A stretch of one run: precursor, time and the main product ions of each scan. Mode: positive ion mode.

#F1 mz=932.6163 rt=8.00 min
peak_mz: 225.123,310.211,338.207,339.209,423.298,437.276,438.279,439.283,508.347,550.359,551.362,607.418,635.412,636.414,734.480,735.480,847.564,932.621
intensity: 16.7,29.9,33.4,8.9,6.9,100.0,22.6,5.5,7.8,30.8,11.0,5.0,53.8,20.0,38.1,19.6,5.4,6.4

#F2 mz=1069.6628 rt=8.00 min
peak_mz: 954.596,955.614,972.600,973.614,1069.663
intensity: 4.9,3.7,8.4,4.9,100.0

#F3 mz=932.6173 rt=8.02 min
peak_mz: 225.122,310.213,311.215,338.208,339.212,423.296,437.276,438.278,508.349,509.353,550.358,551.362,635.413,636.415,734.481,735.481,847.565,932.613
intensity: 15.4,22.7,5.0,39.2,9.4,4.5,100.0,19.3,8.3,4.8,29.1,11.3,46.0,19.1,36.1,16.5,6.4,5.8

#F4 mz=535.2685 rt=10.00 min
peak_mz: 463.285,476.258,477.261,497.280,507.269,520.255,535.268
intensity: 4.5,5.3,4.0,13.7,2.8,4.1,100.0

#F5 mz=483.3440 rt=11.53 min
peak_mz: 217.045,436.452,437.340,438.337,444.290,468.321,469.324,483.343
intensity: 11.9,5.2,26.0,6.3,10.9,25.8,6.4,100.0

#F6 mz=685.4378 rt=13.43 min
peak_mz: 685.438
intensity: 100.0

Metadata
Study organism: Homo sapiens
Mass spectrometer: maXis
Preparation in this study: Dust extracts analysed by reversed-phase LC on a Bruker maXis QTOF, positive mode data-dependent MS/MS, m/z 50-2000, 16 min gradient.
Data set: Mattress Dust
MassIVE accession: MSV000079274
